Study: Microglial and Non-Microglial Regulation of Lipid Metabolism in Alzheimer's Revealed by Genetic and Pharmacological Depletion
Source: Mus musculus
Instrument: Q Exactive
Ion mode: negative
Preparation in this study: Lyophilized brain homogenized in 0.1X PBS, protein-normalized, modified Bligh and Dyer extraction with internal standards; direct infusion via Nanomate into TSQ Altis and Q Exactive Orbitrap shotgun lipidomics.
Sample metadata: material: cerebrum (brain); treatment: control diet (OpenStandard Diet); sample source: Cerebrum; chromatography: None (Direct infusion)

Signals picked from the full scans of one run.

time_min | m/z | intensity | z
3.53 | 700.414 | 6.5e3 | -
3.54 | 645.952 | 1.1e4 | -
3.55 | 859.872 | 7.7e3 | -
3.55 | 645.909 | 7.4e3 | -
3.55 | 642.447 | 7.3e3 | -
3.55 | 668.444 | 6.9e3 | -
3.55 | 598.706 | 6.5e3 | -
3.55 | 723.476 | 6.2e3 | 2
3.55 | 862.977 | 4.7e3 | -
3.58 | 819.488 | 3.6e3 | -
3.60 | 569.331 | 5.2e3 | -
3.62 | 934.939 | 2.1e4 | -
3.62 | 909.423 | 1.5e4 | -
3.62 | 627.450 | 1.3e4 | -
3.62 | 812.540 | 1.1e4 | -
3.62 | 918.944 | 1.0e4 | -
3.62 | 817.931 | 1.0e4 | -
3.62 | 966.848 | 9.2e3 | -
3.62 | 825.434 | 8.3e3 | -
3.62 | 743.940 | 7.0e3 | -
3.62 | 592.450 | 6.3e3 | -
3.62 | 678.905 | 6.3e3 | -
3.62 | 925.426 | 6.2e3 | -
3.62 | 551.953 | 5.9e3 | -
3.62 | 737.590 | 5.9e3 | -
3.62 | 578.912 | 5.8e3 | -
3.63 | 726.437 | 2.1e4 | -
3.63 | 946.973 | 7.5e3 | -
3.63 | 828.511 | 6.6e3 | -
3.63 | 646.953 | 6.5e3 | -
3.63 | 807.532 | 6.4e3 | -
3.63 | 615.521 | 6.4e3 | -
3.63 | 986.886 | 5.9e3 | -
3.63 | 609.286 | 5.4e3 | -
3.63 | 631.330 | 5.3e3 | -
3.65 | 572.350 | 6.6e3 | -
3.65 | 906.923 | 6.5e3 | -
3.65 | 942.865 | 6.4e3 | -
3.65 | 863.608 | 5.1e3 | -
3.68 | 776.880 | 6.7e3 | -
3.68 | 944.801 | 6.0e3 | -
3.68 | 684.473 | 3.7e3 | -
3.70 | 975.421 | 9.5e3 | -
3.70 | 860.635 | 8.9e3 | -
3.70 | 845.563 | 8.5e3 | -
3.70 | 864.566 | 7.4e3 | -
3.70 | 861.942 | 6.7e3 | -
3.70 | 893.534 | 6.6e3 | -
3.70 | 961.935 | 4.9e3 | -
3.70 | 855.498 | 4.8e3 | -
3.72 | 631.331 | 5.3e3 | -
3.72 | 717.938 | 2.3e4 | -
3.72 | 868.947 | 2.2e4 | -
3.72 | 990.920 | 2.0e4 | -
3.72 | 742.441 | 1.9e4 | -
3.72 | 809.429 | 1.9e4 | -
3.72 | 822.575 | 1.8e4 | -
3.72 | 859.425 | 1.8e4 | 2
3.72 | 650.940 | 1.5e4 | -
3.72 | 770.950 | 1.4e4 | -
3.72 | 659.448 | 1.4e4 | -
3.72 | 552.271 | 1.3e4 | -
3.72 | 992.415 | 1.3e4 | -
3.72 | 760.985 | 1.3e4 | -
3.72 | 959.922 | 1.2e4 | -
3.72 | 757.935 | 1.2e4 | -
3.72 | 760.439 | 1.1e4 | -
3.72 | 909.869 | 9.2e3 | -
3.72 | 772.985 | 8.5e3 | -
3.72 | 620.863 | 8.2e3 | -
3.72 | 880.941 | 8.0e3 | -
3.72 | 825.433 | 7.8e3 | -
3.72 | 820.559 | 7.6e3 | -
3.72 | 833.927 | 7.6e3 | -
3.72 | 588.678 | 7.6e3 | -
3.72 | 601.950 | 7.4e3 | -
3.72 | 875.429 | 7.2e3 | -
3.72 | 807.533 | 7.2e3 | -
3.72 | 876.873 | 7.1e3 | -
3.72 | 592.451 | 6.7e3 | -
3.72 | 725.993 | 6.7e3 | -
3.72 | 992.861 | 6.6e3 | -
3.72 | 986.885 | 6.4e3 | -
3.72 | 725.439 | 6.1e3 | -
3.72 | 601.513 | 6.0e3 | -
3.73 | 737.492 | 1.8e4 | -
3.73 | 814.558 | 1.4e4 | 1
3.73 | 776.557 | 8.8e3 | -
3.73 | 887.475 | 7.6e3 | -
3.73 | 574.313 | 7.2e3 | -
3.73 | 784.483 | 6.9e3 | -
3.73 | 802.513 | 6.4e3 | -
3.74 | 658.936 | 7.9e3 | -
3.75 | 754.572 | 7.5e3 | -
3.75 | 868.559 | 7.1e3 | -
3.75 | 725.490 | 6.2e3 | -
3.75 | 593.950 | 5.7e3 | -
3.75 | 558.333 | 5.5e3 | -
3.76 | 729.561 | 5.2e3 | -
3.79 | 586.494 | 7.5e3 | -
3.79 | 727.000 | 7.2e3 | -
3.79 | 998.867 | 5.6e3 | -
3.79 | 736.483 | 1.3e4 | -
3.79 | 776.879 | 7.7e3 | -
3.80 | 559.455 | 9.1e3 | -
3.80 | 792.437 | 8.4e3 | -
3.80 | 678.462 | 8.0e3 | -
3.80 | 570.617 | 5.3e3 | -
3.80 | 603.424 | 5.3e3 | -
3.80 | 723.514 | 5.3e3 | -
3.80 | 629.352 | 5.3e3 | -
3.81 | 708.944 | 1.6e4 | -
3.81 | 658.442 | 5.5e3 | -
3.82 | 924.925 | 1.8e4 | -
3.82 | 926.424 | 1.3e4 | -
3.82 | 551.953 | 8.8e3 | -
3.82 | 831.535 | 7.7e3 | -
3.82 | 567.460 | 7.6e3 | -
3.82 | 852.952 | 7.4e3 | -
3.82 | 574.313 | 7.1e3 | -
3.82 | 744.433 | 6.8e3 | -
3.82 | 957.786 | 6.5e3 | -
3.82 | 581.512 | 6.4e3 | -
3.82 | 593.284 | 6.3e3 | -
3.82 | 681.528 | 5.9e3 | -
3.82 | 830.588 | 5.8e3 | -
3.82 | 952.947 | 5.7e3 | -
3.82 | 653.497 | 5.1e3 | -
3.83 | 743.438 | 2.1e4 | -
3.83 | 857.928 | 1.9e4 | -
3.83 | 750.497 | 1.3e4 | -
3.83 | 586.365 | 1.2e4 | -
3.83 | 779.560 | 1.2e4 | -
3.83 | 747.476 | 1.1e4 | -
3.83 | 859.873 | 1.0e4 | -
3.83 | 826.513 | 9.7e3 | -
3.83 | 788.521 | 9.7e3 | -
3.83 | 809.876 | 9.4e3 | -
3.83 | 775.436 | 8.4e3 | -
3.83 | 721.519 | 8.1e3 | -
3.83 | 883.924 | 8.0e3 | -
3.83 | 615.375 | 7.9e3 | -
3.83 | 845.563 | 7.6e3 | -
3.83 | 595.913 | 7.4e3 | -
3.83 | 821.543 | 6.5e3 | -
3.83 | 743.540 | 5.7e3 | -
3.84 | 943.424 | 7.0e3 | -
3.84 | 777.560 | 6.1e3 | -
3.84 | 631.330 | 5.6e3 | -
3.84 | 902.836 | 5.3e3 | -
3.84 | 919.835 | 5.1e3 | -
3.86 | 858.468 | 4.7e3 | -
3.86 | 592.965 | 4.3e3 | -
3.88 | 992.861 | 7.3e3 | -
3.89 | 826.877 | 9.8e3 | -
3.89 | 856.506 | 4.6e3 | -
3.93 | 982.840 | 9.8e3 | -
3.93 | 871.947 | 9.8e3 | -
3.93 | 818.528 | 8.9e3 | -
3.93 | 772.483 | 8.9e3 | -
3.93 | 777.561 | 8.8e3 | -
3.93 | 986.781 | 8.7e3 | -
3.93 | 773.489 | 8.6e3 | -
3.93 | 615.335 | 7.8e3 | -
3.93 | 824.573 | 6.7e3 | -
3.93 | 695.906 | 6.7e3 | -
3.93 | 614.396 | 6.3e3 | -
3.93 | 783.929 | 9.6e3 | -
3.93 | 578.649 | 6.7e3 | -
3.95 | 906.923 | 1.4e4 | -
3.95 | 734.939 | 1.2e4 | -
3.95 | 810.435 | 9.8e3 | -
3.95 | 822.926 | 9.6e3 | -
3.95 | 883.923 | 9.4e3 | -
3.95 | 796.985 | 8.3e3 | -
3.95 | 862.977 | 6.6e3 | -
3.96 | 765.565 | 1.8e4 | -
3.96 | 862.651 | 1.6e4 | -
3.96 | 794.566 | 1.5e4 | -
3.96 | 860.636 | 1.2e4 | -
3.96 | 721.499 | 1.2e4 | -
3.96 | 828.513 | 1.0e4 | -
3.96 | 658.937 | 1.0e4 | -
3.96 | 830.587 | 8.9e3 | -
3.96 | 844.604 | 7.4e3 | -
3.96 | 838.538 | 5.6e3 | -
